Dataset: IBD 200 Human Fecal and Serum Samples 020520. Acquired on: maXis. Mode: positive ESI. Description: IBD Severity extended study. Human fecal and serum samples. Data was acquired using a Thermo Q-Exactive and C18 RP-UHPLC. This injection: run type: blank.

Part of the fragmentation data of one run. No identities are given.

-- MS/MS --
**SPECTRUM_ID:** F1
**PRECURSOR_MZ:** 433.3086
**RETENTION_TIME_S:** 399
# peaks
peak(164.9863, 50)  peak(165.9855, 7)  peak(179.0018, 100)  peak(180.0018, 19)
peak(180.9813, 34)  peak(194.9966, 56)  peak(195.9967, 11)  peak(196.9768, 15)
peak(197.0117, 31)  peak(198.0121, 7)  peak(198.9915, 15)  peak(210.9912, 18)
peak(213.0067, 26)  peak(214.9871, 15)  peak(229.0019, 25)  peak(249.0804, 11)
peak(267.0895, 7)  peak(381.1801, 7)

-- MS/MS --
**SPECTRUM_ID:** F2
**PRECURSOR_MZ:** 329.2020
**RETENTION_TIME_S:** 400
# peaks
peak(77.0057, 12)  peak(95.0164, 2)  peak(104.9827, 7)  peak(118.9984, 14)
peak(121.0140, 100)  peak(122.0136, 10)  peak(122.9937, 4)  peak(123.0120, 6)
peak(137.0088, 63)  peak(138.0099, 8)  peak(138.9887, 2)  peak(139.0054, 3)
peak(153.0035, 32)  peak(154.0051, 3)  peak(155.0196, 12)  peak(171.0142, 22)
peak(172.0154, 2)  peak(205.1080, 3)

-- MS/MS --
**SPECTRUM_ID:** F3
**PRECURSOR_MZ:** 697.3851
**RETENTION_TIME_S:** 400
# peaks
peak(319.2225, 8)  peak(345.1578, 19)  peak(346.1626, 6)  peak(363.1702, 28)
peak(364.1724, 8)  peak(365.1703, 5)  peak(381.1794, 36)  peak(382.1816, 9)
peak(391.1631, 76)  peak(392.1665, 21)  peak(393.1636, 9)  peak(409.1743, 100)
peak(410.1757, 27)  peak(411.1742, 9)  peak(633.3507, 10)  peak(634.3487, 5)
peak(651.3635, 11)  peak(652.3634, 7)

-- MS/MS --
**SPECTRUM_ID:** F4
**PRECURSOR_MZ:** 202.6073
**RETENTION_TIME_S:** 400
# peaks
peak(96.9884, 20)  peak(100.9375, 29)  peak(104.9824, 33)  peak(114.9532, 26)
peak(116.0063, 22)  peak(116.9690, 24)  peak(118.9988, 67)  peak(121.0148, 100)
peak(122.9938, 24)  peak(124.0025, 42)  peak(132.9642, 22)  peak(133.0077, 15)
peak(134.9795, 17)  peak(137.0082, 94)  peak(138.9871, 18)  peak(153.0031, 58)
peak(155.0211, 17)  peak(171.0159, 32)

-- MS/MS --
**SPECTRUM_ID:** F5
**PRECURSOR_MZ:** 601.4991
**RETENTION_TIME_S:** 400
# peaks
peak(164.9864, 27)  peak(179.0019, 71)  peak(180.0016, 15)  peak(180.9812, 16)
peak(194.9971, 47)  peak(195.9954, 14)  peak(197.0112, 31)  peak(210.9933, 14)
peak(213.0077, 19)  peak(229.0017, 23)  peak(249.0785, 14)  peak(267.0890, 16)
peak(305.2448, 21)  peak(319.2249, 100)  peak(320.2292, 20)  peak(321.2396, 50)
peak(322.2425, 14)  peak(326.1852, 20)

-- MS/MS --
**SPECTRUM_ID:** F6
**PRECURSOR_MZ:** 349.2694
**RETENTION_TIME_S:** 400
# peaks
peak(77.0064, 7)  peak(118.9973, 8)  peak(121.0140, 100)  peak(122.0138, 8)
peak(123.0107, 7)  peak(137.0083, 56)  peak(138.0082, 10)  peak(153.0032, 34)
peak(154.0039, 5)  peak(155.0198, 12)  peak(160.9393, 5)  peak(171.0146, 23)
peak(192.9642, 4)  peak(205.1081, 9)  peak(221.1000, 5)  peak(223.1185, 8)
peak(239.1145, 4)  peak(263.1420, 5)

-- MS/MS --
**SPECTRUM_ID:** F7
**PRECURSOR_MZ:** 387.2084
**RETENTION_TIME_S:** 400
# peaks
peak(69.0709, 9)  peak(81.0701, 7)  peak(83.0868, 8)  peak(134.9926, 7)
peak(137.0088, 20)  peak(153.0026, 9)  peak(171.0126, 7)  peak(174.9558, 11)
peak(176.9326, 6)  peak(185.1517, 12)  peak(225.0444, 8)  peak(299.0661, 6)
peak(327.1776, 100)  peak(328.1808, 18)  peak(357.1884, 18)  peak(363.1725, 8)
peak(369.2285, 10)  peak(371.2452, 8)

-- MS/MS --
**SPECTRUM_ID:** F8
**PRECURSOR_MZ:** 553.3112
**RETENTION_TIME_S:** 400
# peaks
peak(121.0134, 8)  peak(137.0087, 12)  peak(153.0065, 7)  peak(221.1061, 6)
peak(239.1150, 6)  peak(263.1429, 8)  peak(326.1883, 12)  peak(326.6863, 8)
peak(329.1941, 6)  peak(393.2972, 10)  peak(398.2347, 9)  peak(398.7354, 9)
peak(399.2315, 6)  peak(537.3011, 10)  peak(537.3852, 22)  peak(538.3901, 6)
peak(551.2790, 19)  peak(551.3552, 100)

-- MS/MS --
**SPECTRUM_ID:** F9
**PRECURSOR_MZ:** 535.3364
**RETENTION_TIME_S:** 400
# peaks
peak(121.0138, 36)  peak(123.0806, 36)  peak(137.0092, 54)  peak(153.0044, 100)
peak(171.0140, 31)  peak(196.9752, 61)  peak(212.9692, 31)  peak(213.0066, 32)
peak(221.1021, 33)  peak(239.1098, 39)  peak(326.1869, 35)  peak(328.1806, 29)
peak(337.2144, 41)  peak(375.2127, 30)  peak(423.2697, 37)  peak(481.3167, 36)
peak(482.3117, 37)  peak(533.3094, 30)

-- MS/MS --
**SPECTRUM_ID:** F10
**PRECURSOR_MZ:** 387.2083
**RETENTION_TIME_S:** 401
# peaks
peak(69.0702, 12)  peak(77.0060, 7)  peak(81.0697, 7)  peak(83.0861, 23)
peak(121.0136, 10)  peak(137.0092, 16)  peak(153.0018, 11)  peak(155.1432, 7)
peak(174.9562, 8)  peak(178.9670, 7)  peak(185.1538, 18)  peak(281.0500, 7)
peak(327.1776, 100)  peak(328.1785, 12)  peak(357.1873, 17)  peak(363.1664, 8)
peak(369.2291, 8)  peak(381.1836, 8)

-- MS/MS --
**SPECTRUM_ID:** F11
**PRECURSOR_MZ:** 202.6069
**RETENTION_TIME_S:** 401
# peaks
peak(75.0265, 32)  peak(100.9369, 43)  peak(104.9824, 28)  peak(107.0017, 33)
peak(114.9515, 26)  peak(114.9969, 21)  peak(116.0054, 14)  peak(116.9680, 20)
peak(118.9471, 19)  peak(118.9981, 99)  peak(121.0133, 90)  peak(122.9920, 17)
peak(124.0036, 22)  peak(132.9642, 14)  peak(137.0088, 100)  peak(153.0036, 36)
peak(155.0170, 22)  peak(171.0137, 18)

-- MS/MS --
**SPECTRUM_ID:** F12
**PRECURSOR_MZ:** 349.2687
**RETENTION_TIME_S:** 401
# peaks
peak(77.0059, 5)  peak(104.9829, 4)  peak(118.9984, 9)  peak(121.0139, 100)
peak(122.0146, 12)  peak(123.0113, 7)  peak(137.0089, 61)  peak(138.0097, 8)
peak(139.0046, 5)  peak(153.0040, 33)  peak(154.0039, 7)  peak(155.0193, 11)
peak(171.0143, 20)  peak(174.9540, 5)  peak(205.1081, 6)  peak(221.0978, 5)
peak(223.1168, 4)  peak(263.1411, 5)

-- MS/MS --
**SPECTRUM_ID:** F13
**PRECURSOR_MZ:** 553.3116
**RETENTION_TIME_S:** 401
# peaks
peak(121.0143, 4)  peak(137.0085, 6)  peak(205.1067, 5)  peak(239.1140, 9)
peak(263.1421, 5)  peak(326.1832, 9)  peak(326.6825, 7)  peak(329.1958, 5)
peak(393.2877, 4)  peak(398.2333, 10)  peak(398.7338, 5)  peak(399.2302, 5)
peak(537.3045, 5)  peak(537.3915, 11)  peak(538.3936, 5)  peak(539.3835, 5)
peak(551.2830, 13)  peak(551.3546, 100)

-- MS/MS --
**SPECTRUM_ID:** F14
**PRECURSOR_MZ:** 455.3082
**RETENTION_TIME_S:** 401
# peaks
peak(121.0141, 59)  peak(137.0088, 46)  peak(153.0040, 27)  peak(171.0143, 18)
peak(205.1100, 16)  peak(221.1009, 11)  peak(223.1180, 16)  peak(239.1126, 16)
peak(263.1414, 32)  peak(300.1966, 19)  peak(300.7003, 11)  peak(326.1859, 100)
peak(326.6865, 46)  peak(327.1849, 37)  peak(391.3054, 12)  peak(439.3116, 15)
peak(453.2410, 11)  peak(453.2819, 69)

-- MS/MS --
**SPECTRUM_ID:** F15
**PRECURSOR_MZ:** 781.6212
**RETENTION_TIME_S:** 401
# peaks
peak(121.0128, 11)  peak(205.1071, 20)  peak(223.1175, 17)  peak(239.1138, 11)
peak(289.2017, 45)  peak(307.2121, 83)  peak(308.2146, 21)  peak(391.3051, 13)
peak(433.2978, 17)  peak(457.3892, 33)  peak(458.3867, 13)  peak(473.2926, 23)
peak(475.3988, 100)  peak(476.4032, 35)  peak(477.4016, 13)  peak(487.2675, 19)
peak(601.4841, 21)  peak(602.4852, 17)

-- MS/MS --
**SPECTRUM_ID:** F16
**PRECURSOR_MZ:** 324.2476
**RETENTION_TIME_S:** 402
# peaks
peak(77.0055, 30)  peak(118.9954, 16)  peak(121.0136, 100)  peak(122.0144, 12)
peak(132.9629, 10)  peak(137.0073, 77)  peak(153.0029, 49)  peak(154.0054, 11)
peak(155.0184, 14)  peak(160.9406, 22)  peak(164.9858, 10)  peak(171.0134, 26)
peak(174.9566, 27)  peak(176.9351, 17)  peak(179.0013, 12)  peak(190.9519, 12)
peak(194.9447, 9)  peak(205.1088, 14)

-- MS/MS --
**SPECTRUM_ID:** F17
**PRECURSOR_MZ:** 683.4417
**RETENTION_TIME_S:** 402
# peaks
peak(302.1270, 17)  peak(319.2286, 22)  peak(321.2406, 58)  peak(322.2411, 18)
peak(326.1861, 78)  peak(326.6876, 48)  peak(345.1580, 17)  peak(365.1747, 79)
peak(365.6756, 46)  peak(366.1717, 26)  peak(381.1826, 18)  peak(381.2428, 100)
peak(382.2451, 52)  peak(383.2563, 61)  peak(385.2195, 31)  peak(385.2572, 20)
peak(386.2208, 17)  peak(635.3768, 18)

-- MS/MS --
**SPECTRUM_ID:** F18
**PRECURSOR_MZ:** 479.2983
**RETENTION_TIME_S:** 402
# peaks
peak(104.1072, 4)  peak(245.1318, 6)  peak(254.1374, 7)  peak(263.1425, 30)
peak(264.1411, 6)  peak(272.1470, 8)  peak(292.1371, 2)  peak(317.1802, 4)
peak(326.1855, 100)  peak(326.6861, 56)  peak(327.1856, 31)  peak(327.6851, 9)
peak(328.1831, 6)  peak(335.1897, 10)  peak(335.6912, 4)  peak(336.1895, 4)

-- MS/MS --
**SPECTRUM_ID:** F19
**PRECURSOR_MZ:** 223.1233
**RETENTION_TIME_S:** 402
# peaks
peak(70.9587, 15)  peak(72.9380, 17)  peak(75.0270, 37)  peak(93.0354, 12)
peak(97.9693, 11)  peak(116.9105, 20)  peak(116.9685, 12)  peak(118.9982, 100)
peak(119.9979, 11)  peak(121.0148, 12)  peak(132.9643, 12)  peak(137.0096, 93)
peak(139.0051, 12)  peak(152.9293, 12)  peak(153.0034, 23)  peak(155.0193, 16)
peak(166.9480, 17)  peak(171.0137, 18)

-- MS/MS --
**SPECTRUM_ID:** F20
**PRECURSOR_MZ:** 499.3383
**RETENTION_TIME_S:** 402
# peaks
peak(137.0100, 26)  peak(153.0034, 21)  peak(221.1031, 24)  peak(239.1120, 36)
peak(334.1713, 27)  peak(336.2163, 31)  peak(336.7170, 22)  peak(337.2222, 28)
peak(338.2286, 33)  peak(339.2326, 23)  peak(345.2197, 100)  peak(345.7213, 50)
peak(346.2239, 36)  peak(346.7249, 22)  peak(347.2350, 36)  peak(465.3205, 32)
peak(483.3298, 43)  peak(497.3044, 52)

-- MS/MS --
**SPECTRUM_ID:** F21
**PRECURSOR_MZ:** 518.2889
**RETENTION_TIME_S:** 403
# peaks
peak(137.0094, 14)  peak(221.1031, 35)  peak(239.1133, 71)  peak(302.1313, 25)
peak(323.2422, 16)  peak(334.1723, 17)  peak(364.1848, 35)  peak(364.6856, 17)
peak(365.1744, 100)  peak(365.6740, 50)  peak(366.1725, 47)  peak(366.6744, 16)
peak(467.3363, 21)  peak(481.3096, 18)  peak(485.3469, 40)  peak(499.3286, 16)
peak(515.3001, 18)  peak(516.4190, 15)

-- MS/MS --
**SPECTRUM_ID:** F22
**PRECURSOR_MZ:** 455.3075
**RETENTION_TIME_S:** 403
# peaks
peak(121.0149, 81)  peak(137.0092, 75)  peak(153.0046, 53)  peak(171.0167, 30)
peak(205.1080, 29)  peak(221.1022, 36)  peak(223.1187, 29)  peak(263.1414, 30)
peak(300.1982, 36)  peak(300.6975, 20)  peak(301.2057, 23)  peak(309.1992, 24)
peak(326.1841, 100)  peak(326.6868, 62)  peak(327.1864, 27)  peak(327.6857, 19)
peak(439.3045, 28)  peak(453.2831, 96)

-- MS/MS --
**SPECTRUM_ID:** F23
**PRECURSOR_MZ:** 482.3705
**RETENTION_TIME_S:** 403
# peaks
peak(104.1074, 15)  peak(121.0145, 11)  peak(137.0088, 26)  peak(184.0724, 15)
peak(212.0917, 11)  peak(221.0961, 37)  peak(230.1009, 17)  peak(245.1315, 24)
peak(254.1378, 25)  peak(263.1420, 94)  peak(264.1409, 20)  peak(272.1475, 33)
peak(317.1803, 14)  peak(326.1852, 100)  peak(326.6864, 76)  peak(327.1843, 40)
peak(327.6825, 14)  peak(335.1896, 15)

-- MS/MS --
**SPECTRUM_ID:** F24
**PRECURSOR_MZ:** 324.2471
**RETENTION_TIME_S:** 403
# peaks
peak(77.0059, 55)  peak(116.9705, 14)  peak(118.9983, 10)  peak(121.0137, 100)
peak(122.0140, 13)  peak(132.9637, 9)  peak(137.0082, 59)  peak(146.0053, 11)
peak(153.0025, 38)  peak(154.0030, 13)  peak(155.0184, 12)  peak(160.9402, 15)
peak(164.9858, 11)  peak(171.0136, 19)  peak(174.9562, 23)  peak(176.9364, 14)
peak(190.9500, 10)  peak(192.9671, 12)

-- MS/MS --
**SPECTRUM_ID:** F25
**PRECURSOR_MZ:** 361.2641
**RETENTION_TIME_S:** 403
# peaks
peak(77.0061, 51)  peak(121.0134, 88)  peak(137.0088, 94)  peak(153.0044, 40)
peak(171.0157, 24)  peak(179.0030, 100)  peak(192.9762, 17)  peak(193.0165, 40)
peak(193.0518, 16)  peak(194.9965, 97)  peak(197.0125, 50)  peak(209.0489, 23)
peak(210.9896, 17)  peak(211.0275, 39)  peak(213.0061, 31)  peak(227.0224, 23)
peak(229.0017, 44)  peak(323.2372, 22)

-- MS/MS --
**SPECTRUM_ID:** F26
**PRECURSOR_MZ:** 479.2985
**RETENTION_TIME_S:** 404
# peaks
peak(104.1071, 2)  peak(221.0974, 2)  peak(245.1326, 5)  peak(254.1370, 6)
peak(263.1424, 26)  peak(264.1418, 5)  peak(272.1481, 9)  peak(292.1349, 2)
peak(317.1809, 3)  peak(326.1852, 100)  peak(326.6860, 54)  peak(327.1848, 30)
peak(327.6856, 10)  peak(328.1833, 5)  peak(335.1908, 9)  peak(335.6921, 4)
peak(336.1900, 2)

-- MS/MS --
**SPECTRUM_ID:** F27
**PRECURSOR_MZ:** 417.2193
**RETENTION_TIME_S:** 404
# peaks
peak(83.0851, 19)  peak(95.0861, 12)  peak(133.0141, 17)  peak(137.0097, 15)
peak(149.0449, 24)  peak(151.0240, 15)  peak(153.0047, 28)  peak(155.1423, 12)
peak(167.0542, 15)  peak(171.0159, 15)  peak(185.1554, 21)  peak(221.1022, 11)
peak(327.1776, 100)  peak(328.1817, 16)  peak(357.1881, 40)  peak(387.1970, 62)
peak(388.2031, 11)  peak(399.2747, 16)

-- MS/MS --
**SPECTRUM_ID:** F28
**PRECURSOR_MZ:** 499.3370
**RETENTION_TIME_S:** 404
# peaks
peak(153.0045, 17)  peak(239.1118, 33)  peak(321.2256, 17)  peak(334.1691, 30)
peak(336.2164, 29)  peak(336.7148, 21)  peak(337.2209, 29)  peak(338.2279, 24)
peak(339.2314, 17)  peak(345.2202, 100)  peak(345.7220, 56)  peak(346.2211, 44)
peak(346.7250, 22)  peak(347.2300, 26)  peak(481.3177, 21)  peak(483.3280, 40)
peak(497.2761, 35)  peak(497.3065, 42)

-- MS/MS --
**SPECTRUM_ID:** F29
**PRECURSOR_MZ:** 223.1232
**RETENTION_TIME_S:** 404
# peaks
peak(72.9372, 19)  peak(75.0271, 54)  peak(96.9762, 17)  peak(105.9809, 12)
peak(116.9086, 23)  peak(118.9987, 83)  peak(119.9987, 12)  peak(120.9956, 20)
peak(121.0145, 23)  peak(123.9948, 20)  peak(130.9234, 16)  peak(137.0088, 100)
peak(139.0042, 13)  peak(148.9346, 12)  peak(153.0038, 43)  peak(155.0194, 20)
peak(166.9474, 12)  peak(171.0136, 14)

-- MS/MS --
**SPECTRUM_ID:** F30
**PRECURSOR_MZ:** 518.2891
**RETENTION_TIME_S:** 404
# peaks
peak(137.0099, 15)  peak(171.0139, 17)  peak(221.1025, 39)  peak(239.1129, 46)
peak(293.1305, 13)  peak(302.1322, 18)  peak(334.1725, 21)  peak(356.1704, 24)
peak(364.1854, 33)  peak(364.6853, 17)  peak(365.1750, 100)  peak(365.6759, 66)
peak(366.1749, 47)  peak(366.6743, 28)  peak(467.3410, 29)  peak(481.3166, 23)
peak(485.3461, 47)  peak(515.3113, 21)

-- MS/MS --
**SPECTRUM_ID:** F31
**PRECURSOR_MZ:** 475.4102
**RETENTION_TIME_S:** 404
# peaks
peak(121.0139, 60)  peak(137.0088, 57)  peak(138.0094, 19)  peak(153.0045, 29)
peak(171.0141, 22)  peak(221.0971, 37)  peak(245.1318, 35)  peak(254.1374, 30)
peak(263.1433, 95)  peak(272.1489, 19)  peak(321.1985, 17)  peak(326.1855, 100)
peak(326.6872, 35)  peak(327.1833, 18)  peak(335.1904, 21)  peak(345.1566, 16)
peak(363.1679, 25)  peak(381.1798, 22)

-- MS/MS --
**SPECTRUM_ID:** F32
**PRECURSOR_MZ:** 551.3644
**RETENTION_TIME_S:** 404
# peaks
peak(95.0872, 25)  peak(137.0103, 42)  peak(151.1120, 25)  peak(221.0983, 45)
peak(229.0924, 25)  peak(230.1025, 29)  peak(239.1110, 39)  peak(263.1411, 82)
peak(264.1418, 25)  peak(272.1478, 50)  peak(326.1876, 100)  peak(393.2899, 33)
peak(398.2322, 74)  peak(398.7331, 51)  peak(399.2291, 30)  peak(537.2930, 31)
peak(537.3890, 75)  peak(549.3395, 49)

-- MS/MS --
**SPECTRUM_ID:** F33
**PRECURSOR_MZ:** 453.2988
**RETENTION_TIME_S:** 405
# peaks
peak(121.0136, 13)  peak(137.0081, 15)  peak(153.0041, 12)  peak(179.0014, 15)
peak(194.9960, 12)  peak(197.0106, 11)  peak(263.1441, 19)  peak(300.1948, 31)
peak(300.6968, 16)  peak(301.2060, 11)  peak(309.2019, 11)  peak(326.1860, 100)
peak(326.6881, 35)  peak(327.1837, 26)  peak(381.1763, 9)  peak(433.2977, 22)
peak(434.2971, 21)  peak(451.2662, 33)

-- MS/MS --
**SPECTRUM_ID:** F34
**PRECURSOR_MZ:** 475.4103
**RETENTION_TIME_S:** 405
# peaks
peak(121.0140, 63)  peak(137.0086, 50)  peak(153.0042, 31)  peak(171.0145, 16)
peak(179.0011, 15)  peak(221.0964, 35)  peak(230.1000, 24)  peak(245.1312, 24)
peak(254.1379, 19)  peak(263.1425, 100)  peak(272.1466, 23)  peak(292.1364, 15)
peak(326.1848, 94)  peak(326.6867, 22)  peak(335.1892, 17)  peak(345.1596, 19)
peak(363.1673, 19)  peak(381.1783, 22)

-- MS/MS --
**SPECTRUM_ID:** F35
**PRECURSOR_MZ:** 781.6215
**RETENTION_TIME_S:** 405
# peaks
peak(205.1080, 15)  peak(223.1186, 15)  peak(239.1135, 12)  peak(289.2015, 38)
peak(290.2034, 11)  peak(307.2114, 67)  peak(308.2158, 17)  peak(391.3074, 9)
peak(433.2964, 10)  peak(457.3889, 29)  peak(458.3863, 12)  peak(473.2926, 18)
peak(475.3984, 100)  peak(476.4011, 33)  peak(477.3983, 13)  peak(487.2648, 20)
peak(601.4839, 21)  peak(602.4858, 13)

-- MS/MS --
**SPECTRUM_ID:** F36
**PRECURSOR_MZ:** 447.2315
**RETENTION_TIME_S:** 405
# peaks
peak(137.0072, 22)  peak(149.0465, 26)  peak(179.0017, 100)  peak(180.0032, 20)
peak(194.9978, 68)  peak(197.0115, 51)  peak(208.9371, 21)  peak(210.9908, 28)
peak(213.0070, 37)  peak(226.9482, 34)  peak(229.0006, 41)  peak(275.0203, 20)
peak(293.0316, 22)  peak(311.0426, 30)  peak(327.1799, 60)  peak(329.0529, 18)
peak(387.2015, 19)  peak(417.2079, 37)

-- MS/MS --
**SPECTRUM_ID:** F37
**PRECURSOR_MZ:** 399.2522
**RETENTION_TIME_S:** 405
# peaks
peak(69.0449, 19)  peak(137.0081, 17)  peak(145.0431, 16)  peak(153.0027, 12)
peak(167.0556, 7)  peak(171.0114, 10)  peak(179.0021, 7)  peak(180.9808, 6)
peak(190.9277, 7)  peak(195.0008, 7)  peak(196.9764, 7)  peak(213.0052, 9)
peak(214.9854, 9)  peak(338.3447, 10)  peak(379.3112, 100)  peak(380.3123, 23)
peak(381.3174, 13)  peak(383.2430, 10)

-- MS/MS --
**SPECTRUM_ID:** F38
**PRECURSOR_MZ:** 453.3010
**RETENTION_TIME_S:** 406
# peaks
peak(121.0154, 24)  peak(137.0093, 17)  peak(153.0051, 16)  peak(179.0029, 11)
peak(194.9945, 12)  peak(221.0970, 10)  peak(239.1130, 11)  peak(263.1419, 20)
peak(300.1953, 22)  peak(300.6981, 11)  peak(309.1991, 21)  peak(310.2072, 14)
peak(322.2046, 11)  peak(326.1837, 100)  peak(326.6848, 42)  peak(327.1894, 12)
peak(433.3000, 28)  peak(451.2651, 39)

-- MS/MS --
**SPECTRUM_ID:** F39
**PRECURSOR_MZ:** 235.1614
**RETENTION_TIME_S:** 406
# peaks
peak(73.0478, 35)  peak(100.9367, 100)  peak(105.9925, 48)  peak(114.9521, 88)
peak(114.9978, 30)  peak(116.0043, 35)  peak(116.9688, 53)  peak(118.9470, 61)
peak(118.9981, 25)  peak(121.0135, 46)  peak(122.9934, 25)  peak(124.0024, 68)
peak(132.9633, 38)  peak(133.0506, 59)  peak(136.9577, 29)  peak(137.0096, 29)
peak(149.0452, 82)  peak(150.9776, 30)

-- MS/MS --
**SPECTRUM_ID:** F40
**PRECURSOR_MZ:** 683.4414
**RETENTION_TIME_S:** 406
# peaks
peak(319.2244, 36)  peak(321.2404, 73)  peak(326.1850, 91)  peak(326.6874, 35)
peak(327.1859, 27)  peak(337.2270, 19)  peak(365.1732, 100)  peak(365.6756, 45)
peak(366.1732, 37)  peak(366.6743, 19)  peak(381.1882, 31)  peak(381.2441, 77)
peak(382.2472, 45)  peak(383.2531, 44)  peak(385.2206, 24)  peak(385.2548, 34)
peak(386.2229, 19)  peak(393.1961, 24)

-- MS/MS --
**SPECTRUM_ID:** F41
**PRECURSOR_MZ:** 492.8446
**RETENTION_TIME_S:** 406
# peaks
peak(239.1115, 4)  peak(245.1322, 4)  peak(254.1383, 9)  peak(263.1426, 24)
peak(264.1429, 5)  peak(272.1475, 8)  peak(317.1816, 2)  peak(326.1850, 100)
peak(326.6863, 49)  peak(327.1852, 26)  peak(327.6856, 11)  peak(328.1850, 6)
peak(328.6849, 3)  peak(329.1886, 3)  peak(335.1887, 10)  peak(335.6926, 4)
peak(336.1923, 3)  peak(490.2724, 4)

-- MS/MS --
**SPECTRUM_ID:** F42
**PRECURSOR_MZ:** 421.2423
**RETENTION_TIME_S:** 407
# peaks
peak(77.0050, 9)  peak(121.0147, 11)  peak(137.0076, 11)  peak(141.0903, 10)
peak(146.9822, 100)  peak(153.0042, 19)  peak(171.0123, 9)  peak(178.1102, 9)
peak(179.0008, 12)  peak(203.0442, 8)  peak(210.9910, 11)  peak(221.0547, 47)
peak(263.1504, 9)  peak(321.1449, 75)  peak(322.1462, 10)  peak(369.2321, 19)
peak(370.2276, 9)  peak(419.2756, 61)

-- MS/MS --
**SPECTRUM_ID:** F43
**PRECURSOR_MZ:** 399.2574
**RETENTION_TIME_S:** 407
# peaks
peak(69.0453, 12)  peak(121.0138, 9)  peak(137.0091, 7)  peak(145.0425, 10)
peak(149.0449, 5)  peak(153.0022, 17)  peak(154.0575, 6)  peak(167.0597, 5)
peak(171.0148, 5)  peak(179.0012, 9)  peak(194.9962, 7)  peak(196.9751, 8)
peak(197.0125, 11)  peak(214.9872, 6)  peak(379.3143, 100)  peak(380.3155, 25)
peak(381.3123, 7)  peak(383.2369, 7)

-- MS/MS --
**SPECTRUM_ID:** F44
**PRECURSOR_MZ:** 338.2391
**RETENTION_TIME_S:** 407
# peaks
peak(83.0876, 17)  peak(116.0118, 13)  peak(137.0051, 20)  peak(143.0512, 23)
peak(150.0459, 12)  peak(179.0496, 17)  peak(188.0586, 13)  peak(200.1007, 14)
peak(221.0958, 22)  peak(233.1388, 14)  peak(252.1522, 14)  peak(318.2004, 13)
peak(319.2238, 17)  peak(323.2378, 35)  peak(329.2212, 12)  peak(335.3020, 22)
peak(336.2227, 19)  peak(336.3081, 100)

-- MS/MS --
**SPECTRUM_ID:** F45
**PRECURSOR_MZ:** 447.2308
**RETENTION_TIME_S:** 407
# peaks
peak(137.0092, 16)  peak(149.0440, 20)  peak(179.0017, 100)  peak(180.0037, 16)
peak(194.9973, 65)  peak(197.0107, 36)  peak(213.0076, 33)  peak(214.9877, 15)
peak(221.1018, 15)  peak(226.9511, 18)  peak(229.0022, 23)  peak(275.0244, 18)
peak(293.0321, 27)  peak(311.0419, 15)  peak(327.1783, 27)  peak(363.1679, 18)
peak(381.1826, 15)  peak(447.2253, 16)

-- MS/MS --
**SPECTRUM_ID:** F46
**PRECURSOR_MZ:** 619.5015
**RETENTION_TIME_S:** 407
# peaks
peak(179.0011, 15)  peak(205.1079, 13)  peak(207.1062, 14)  peak(225.1145, 14)
peak(289.2010, 12)  peak(290.2036, 20)  peak(291.2006, 21)  peak(307.2126, 24)
peak(308.2140, 37)  peak(309.2112, 40)  peak(310.2115, 22)  peak(319.2241, 72)
peak(320.2271, 20)  peak(321.2399, 100)  peak(322.2429, 22)  peak(326.1851, 18)
peak(477.9882, 14)  peak(540.0059, 35)

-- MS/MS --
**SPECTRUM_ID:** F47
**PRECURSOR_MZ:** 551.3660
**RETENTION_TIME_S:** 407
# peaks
peak(137.0087, 39)  peak(153.0052, 45)  peak(194.9960, 21)  peak(214.9889, 27)
peak(221.1028, 25)  peak(239.1122, 31)  peak(263.1406, 63)  peak(272.1481, 24)
peak(326.1864, 63)  peak(326.6834, 28)  peak(327.1866, 29)  peak(393.2866, 30)
peak(398.2361, 51)  peak(398.7346, 62)  peak(399.2303, 43)  peak(537.3870, 100)
peak(549.2847, 41)  peak(549.3372, 27)

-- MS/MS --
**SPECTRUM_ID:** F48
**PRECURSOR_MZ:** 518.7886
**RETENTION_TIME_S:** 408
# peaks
peak(137.0080, 9)  peak(153.0035, 9)  peak(221.1035, 22)  peak(239.1141, 36)
peak(293.1268, 13)  peak(334.1712, 16)  peak(364.1857, 27)  peak(364.6860, 21)
peak(365.1759, 100)  peak(365.6737, 48)  peak(366.1754, 36)  peak(366.6721, 11)
peak(374.1768, 12)  peak(467.3376, 15)  peak(481.3143, 9)  peak(485.3444, 36)
peak(486.3510, 13)  peak(516.2946, 11)

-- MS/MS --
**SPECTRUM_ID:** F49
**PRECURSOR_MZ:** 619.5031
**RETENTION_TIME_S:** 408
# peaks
peak(179.0006, 17)  peak(207.1062, 17)  peak(223.1168, 15)  peak(290.2039, 19)
peak(291.2013, 26)  peak(292.2032, 16)  peak(307.2116, 25)  peak(308.2142, 42)
peak(309.2110, 40)  peak(310.2123, 27)  peak(319.2246, 87)  peak(320.2290, 23)
peak(321.2401, 100)  peak(322.2443, 23)  peak(326.1856, 19)  peak(326.6861, 15)
peak(477.9887, 16)  peak(540.0048, 43)

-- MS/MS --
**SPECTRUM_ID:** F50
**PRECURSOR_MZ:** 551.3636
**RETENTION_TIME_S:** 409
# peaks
peak(121.0140, 35)  peak(137.0104, 76)  peak(153.0047, 45)  peak(171.0144, 52)
peak(230.1021, 50)  peak(230.9812, 34)  peak(239.1117, 52)  peak(245.1294, 39)
peak(263.1397, 80)  peak(326.1901, 71)  peak(327.1888, 49)  peak(335.1923, 38)
peak(393.2875, 34)  peak(398.2305, 100)  peak(398.7368, 67)  peak(399.2325, 45)
peak(537.3914, 90)  peak(549.3350, 34)

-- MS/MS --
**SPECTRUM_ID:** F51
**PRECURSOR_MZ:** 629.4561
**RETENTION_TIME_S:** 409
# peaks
peak(179.0016, 5)  peak(194.9956, 7)  peak(263.1426, 19)  peak(272.1462, 7)
peak(281.1058, 6)  peak(319.2246, 16)  peak(320.2275, 10)  peak(321.2394, 47)
peak(322.2091, 5)  peak(322.2404, 12)  peak(323.2484, 4)  peak(326.1851, 100)
peak(326.6862, 36)  peak(327.1859, 18)  peak(329.1909, 4)  peak(335.1909, 6)
peak(611.4283, 6)  peak(627.3482, 4)

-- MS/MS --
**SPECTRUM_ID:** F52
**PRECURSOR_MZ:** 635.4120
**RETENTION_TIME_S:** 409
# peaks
peak(179.0013, 3)  peak(245.1328, 4)  peak(263.0945, 3)  peak(263.1421, 12)
peak(264.1414, 3)  peak(272.1480, 4)  peak(307.2132, 4)  peak(321.2389, 3)
peak(326.1857, 60)  peak(326.6863, 35)  peak(327.1846, 19)  peak(327.6843, 6)
peak(328.1840, 6)  peak(329.1940, 100)  peak(330.1953, 23)  peak(331.1937, 9)
peak(335.1905, 5)  peak(369.0472, 3)

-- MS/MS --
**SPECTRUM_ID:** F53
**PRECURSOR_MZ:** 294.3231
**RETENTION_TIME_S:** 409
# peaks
peak(70.0659, 26)  peak(81.0698, 40)  peak(95.0498, 100)  peak(95.0858, 45)
peak(109.1013, 26)  peak(120.9962, 51)  peak(121.9960, 23)  peak(123.0117, 75)
peak(124.0145, 59)  peak(139.0076, 60)  peak(140.0079, 24)  peak(155.0014, 53)
peak(173.0106, 24)  peak(191.0000, 23)  peak(193.0183, 36)  peak(209.0107, 37)
peak(211.0282, 39)  peak(227.0229, 31)

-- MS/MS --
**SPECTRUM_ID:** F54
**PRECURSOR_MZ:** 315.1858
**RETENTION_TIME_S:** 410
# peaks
peak(79.0559, 18)  peak(95.0493, 100)  peak(95.0865, 21)  peak(96.0531, 16)
peak(104.9826, 15)  peak(105.0184, 62)  peak(118.9981, 33)  peak(121.0134, 48)
peak(122.0135, 13)  peak(137.0084, 65)  peak(149.0460, 12)  peak(153.0039, 40)
peak(155.0219, 15)  peak(160.9431, 13)  peak(167.0198, 12)  peak(171.0138, 43)
peak(174.9556, 13)  peak(185.0318, 11)

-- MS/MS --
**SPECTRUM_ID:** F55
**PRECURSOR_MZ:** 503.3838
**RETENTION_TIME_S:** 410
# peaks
peak(137.0086, 33)  peak(153.0039, 40)  peak(171.0151, 23)  peak(221.1025, 39)
peak(239.1133, 73)  peak(338.2305, 100)  peak(338.7326, 50)  peak(339.2314, 53)
peak(347.2349, 98)  peak(347.7379, 38)  peak(348.2360, 33)  peak(465.3208, 29)
peak(467.3337, 32)  peak(483.3335, 48)  peak(485.3415, 28)  peak(501.2510, 28)
peak(501.2885, 24)  peak(501.3417, 37)

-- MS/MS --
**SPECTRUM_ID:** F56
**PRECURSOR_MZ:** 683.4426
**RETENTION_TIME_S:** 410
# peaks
peak(293.1257, 19)  peak(319.2226, 20)  peak(321.2378, 36)  peak(326.1856, 69)
peak(326.6851, 35)  peak(327.1846, 21)  peak(363.2228, 16)  peak(365.1731, 100)
peak(365.6711, 51)  peak(366.1746, 33)  peak(381.1828, 23)  peak(381.2423, 46)
peak(382.2471, 36)  peak(383.2556, 43)  peak(384.2583, 21)  peak(385.2234, 26)
peak(385.2512, 28)  peak(393.2011, 17)

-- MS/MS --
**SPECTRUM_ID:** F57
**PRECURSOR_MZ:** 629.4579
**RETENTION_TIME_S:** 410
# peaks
peak(179.0015, 9)  peak(194.9952, 6)  peak(263.0955, 6)  peak(263.1423, 16)
peak(272.1479, 6)  peak(281.1054, 5)  peak(319.2234, 21)  peak(320.2292, 9)
peak(321.2399, 49)  peak(322.2411, 9)  peak(323.2516, 6)  peak(326.1851, 100)
peak(326.6872, 42)  peak(327.1843, 21)  peak(335.1890, 6)  peak(335.2168, 5)
peak(611.4311, 6)  peak(627.3538, 8)

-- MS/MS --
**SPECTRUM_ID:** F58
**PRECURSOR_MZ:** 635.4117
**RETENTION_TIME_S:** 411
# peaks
peak(263.1412, 7)  peak(272.1494, 2)  peak(284.9555, 3)  peak(307.2128, 3)
peak(321.2373, 2)  peak(326.1852, 47)  peak(326.6857, 28)  peak(327.1857, 17)
peak(327.6864, 6)  peak(329.1936, 100)  peak(330.1951, 24)  peak(331.1919, 8)
peak(335.1923, 3)  peak(369.0525, 4)  peak(387.0574, 3)  peak(399.0583, 2)
peak(453.1474, 3)  peak(471.1512, 2)

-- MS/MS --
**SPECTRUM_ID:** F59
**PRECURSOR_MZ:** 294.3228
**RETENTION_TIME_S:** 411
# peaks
peak(70.0648, 24)  peak(83.0865, 18)  peak(95.0493, 66)  peak(95.0868, 43)
peak(109.1014, 22)  peak(120.9953, 34)  peak(121.9996, 21)  peak(123.0120, 100)
peak(124.0123, 39)  peak(139.0058, 65)  peak(140.0075, 25)  peak(155.0012, 24)
peak(173.0148, 18)  peak(191.0016, 20)  peak(193.0172, 43)  peak(209.0138, 52)
peak(211.0280, 46)  peak(227.0232, 18)

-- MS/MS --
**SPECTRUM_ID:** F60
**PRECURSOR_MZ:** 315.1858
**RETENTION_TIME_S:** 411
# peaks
peak(61.0105, 17)  peak(75.0258, 15)  peak(81.0705, 14)  peak(91.0544, 12)
peak(93.0690, 10)  peak(95.0489, 92)  peak(95.0846, 15)  peak(96.0533, 18)
peak(105.0188, 46)  peak(109.0665, 19)  peak(109.1019, 17)  peak(118.9988, 53)
peak(121.0133, 100)  peak(137.0092, 88)  peak(153.0045, 29)  peak(167.0170, 18)
peak(171.0137, 20)  peak(221.1892, 17)

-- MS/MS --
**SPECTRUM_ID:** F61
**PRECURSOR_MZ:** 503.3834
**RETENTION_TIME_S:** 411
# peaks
peak(137.0080, 19)  peak(153.0043, 21)  peak(221.1018, 29)  peak(239.1131, 65)
peak(338.2300, 100)  peak(338.7322, 42)  peak(339.2325, 44)  peak(340.2316, 16)
peak(347.2348, 69)  peak(347.7365, 34)  peak(348.2369, 23)  peak(465.3205, 23)
peak(467.3348, 30)  peak(483.3293, 43)  peak(484.3374, 15)  peak(485.3418, 23)
peak(501.2508, 23)  peak(501.3360, 23)

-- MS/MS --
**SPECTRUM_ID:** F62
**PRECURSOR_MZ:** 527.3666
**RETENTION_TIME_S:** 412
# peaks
peak(121.0136, 3)  peak(137.0072, 2)  peak(263.1407, 2)  peak(326.1854, 2)
peak(509.3467, 2)  peak(525.3381, 100)

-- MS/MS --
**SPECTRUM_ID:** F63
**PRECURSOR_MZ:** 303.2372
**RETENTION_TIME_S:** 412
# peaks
peak(75.0274, 4)  peak(104.9815, 11)  peak(118.9981, 24)  peak(121.0137, 100)
peak(122.9940, 7)  peak(137.0086, 78)  peak(138.9895, 6)  peak(139.0247, 4)
peak(153.0043, 38)  peak(155.0191, 18)  peak(171.0140, 27)

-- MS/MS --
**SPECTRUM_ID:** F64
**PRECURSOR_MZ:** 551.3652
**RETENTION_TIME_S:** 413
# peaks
peak(137.0081, 44)  peak(153.0036, 29)  peak(171.0142, 20)  peak(196.9747, 19)
peak(209.0477, 24)  peak(221.1032, 34)  peak(239.1160, 20)  peak(256.3005, 31)
peak(263.1402, 37)  peak(272.1486, 33)  peak(326.1866, 57)  peak(327.1841, 24)
peak(393.3013, 29)  peak(398.2325, 100)  peak(398.7338, 50)  peak(399.2271, 27)
peak(537.3865, 64)  peak(549.2786, 30)

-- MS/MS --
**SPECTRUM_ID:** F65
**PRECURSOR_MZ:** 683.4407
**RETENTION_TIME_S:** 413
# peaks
peak(319.2265, 51)  peak(321.2422, 45)  peak(326.1831, 100)  peak(326.6860, 63)
peak(327.1842, 23)  peak(335.1916, 22)  peak(359.2759, 23)  peak(365.1749, 87)
peak(365.6746, 35)  peak(366.1772, 23)  peak(381.1961, 30)  peak(381.2441, 76)
peak(382.2494, 59)  peak(383.2532, 71)  peak(385.2167, 33)  peak(385.2551, 35)
peak(393.1922, 25)  peak(635.3849, 32)

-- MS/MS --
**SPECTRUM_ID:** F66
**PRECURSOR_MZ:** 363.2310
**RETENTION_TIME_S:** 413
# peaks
peak(121.0136, 33)  peak(137.0081, 29)  peak(153.0041, 13)  peak(171.0139, 9)
peak(178.9637, 8)  peak(179.0015, 100)  peak(180.0014, 10)  peak(193.0174, 18)
peak(194.9968, 54)  peak(195.9963, 8)  peak(196.9761, 9)  peak(197.0115, 36)
peak(209.0099, 12)  peak(210.9915, 22)  peak(211.0279, 9)  peak(213.0050, 29)
peak(214.9866, 8)  peak(229.0022, 29)

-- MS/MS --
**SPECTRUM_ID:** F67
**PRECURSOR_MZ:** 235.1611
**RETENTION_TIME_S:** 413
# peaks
peak(73.0473, 33)  peak(79.9842, 27)  peak(96.9877, 31)  peak(100.9373, 100)
peak(105.9914, 22)  peak(107.0003, 25)  peak(114.9521, 78)  peak(114.9965, 23)
peak(116.0068, 28)  peak(116.9687, 27)  peak(118.9474, 52)  peak(121.0138, 32)
peak(124.0039, 47)  peak(132.9626, 45)  peak(133.0514, 51)  peak(137.0080, 47)
peak(149.0431, 70)  peak(150.9729, 27)

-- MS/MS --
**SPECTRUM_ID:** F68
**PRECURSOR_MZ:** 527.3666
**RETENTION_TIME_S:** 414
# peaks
peak(209.0483, 2)  peak(509.3430, 3)  peak(525.3391, 100)

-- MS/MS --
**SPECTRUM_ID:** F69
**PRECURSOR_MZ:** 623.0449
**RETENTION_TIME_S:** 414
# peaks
peak(263.1427, 6)  peak(314.2121, 6)  peak(319.2247, 100)  peak(320.2288, 17)
peak(321.2393, 47)  peak(322.2421, 9)  peak(326.1852, 26)  peak(326.6860, 14)
peak(327.1860, 8)  peak(393.9694, 12)  peak(413.9776, 7)  peak(415.9726, 10)
peak(455.9858, 9)  peak(475.9933, 14)  peak(477.9875, 30)  peak(540.0060, 78)
peak(541.0052, 10)  peak(558.0150, 24)

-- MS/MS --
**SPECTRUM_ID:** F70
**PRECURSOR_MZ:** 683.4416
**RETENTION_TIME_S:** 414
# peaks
peak(319.2242, 29)  peak(326.1865, 100)  peak(326.6864, 75)  peak(327.1844, 25)
peak(337.2350, 15)  peak(353.2043, 17)  peak(364.1802, 16)  peak(365.1852, 16)
peak(367.2598, 19)  peak(381.1855, 23)  peak(381.2427, 85)  peak(382.2449, 31)
peak(383.2513, 34)  peak(384.2482, 15)  peak(385.2170, 15)  peak(385.2597, 22)
peak(635.3805, 20)  peak(681.3953, 19)

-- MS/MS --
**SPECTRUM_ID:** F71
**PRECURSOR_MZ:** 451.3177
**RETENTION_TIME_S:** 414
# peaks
peak(137.0098, 40)  peak(153.0019, 21)  peak(163.0760, 16)  peak(164.9850, 33)
peak(179.0018, 100)  peak(180.0034, 25)  peak(194.9960, 44)  peak(195.9974, 16)
peak(197.0118, 43)  peak(208.9381, 16)  peak(213.0072, 29)  peak(221.0959, 28)
peak(229.0007, 23)  peak(263.1424, 26)  peak(326.1810, 20)  peak(345.1581, 24)
peak(363.1715, 23)  peak(381.1766, 18)

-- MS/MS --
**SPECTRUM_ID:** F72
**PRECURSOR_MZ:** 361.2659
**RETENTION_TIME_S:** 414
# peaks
peak(77.0052, 12)  peak(121.0137, 69)  peak(137.0094, 41)  peak(138.0082, 11)
peak(153.0029, 30)  peak(171.0137, 15)  peak(179.0010, 100)  peak(193.0167, 25)
peak(193.0502, 13)  peak(194.9969, 43)  peak(197.0117, 21)  peak(209.0123, 16)
peak(209.0471, 22)  peak(210.9911, 26)  peak(211.0286, 19)  peak(213.0073, 13)
peak(227.0223, 18)  peak(229.0010, 27)

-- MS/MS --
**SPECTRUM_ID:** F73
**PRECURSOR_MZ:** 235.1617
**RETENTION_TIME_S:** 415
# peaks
peak(73.0461, 35)  peak(96.9881, 32)  peak(97.9947, 43)  peak(100.9371, 73)
peak(105.9920, 36)  peak(106.9988, 47)  peak(114.9529, 70)  peak(114.9980, 47)
peak(116.9688, 39)  peak(118.9472, 100)  peak(121.0133, 34)  peak(122.9942, 31)
peak(124.0028, 61)  peak(132.9628, 71)  peak(133.0506, 51)  peak(137.0103, 35)
peak(149.0449, 30)  peak(150.9745, 40)

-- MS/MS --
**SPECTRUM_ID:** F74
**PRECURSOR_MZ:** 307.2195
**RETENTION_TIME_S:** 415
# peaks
peak(75.0265, 4)  peak(104.9825, 10)  peak(118.9982, 21)  peak(119.9979, 3)
peak(121.0138, 100)  peak(122.0138, 12)  peak(122.9934, 6)  peak(123.0105, 6)
peak(137.0088, 67)  peak(138.0089, 9)  peak(138.9881, 4)  peak(139.0061, 5)
peak(153.0036, 32)  peak(154.0038, 5)  peak(155.0192, 12)  peak(156.9987, 3)
peak(171.0144, 18)  peak(172.0151, 2)
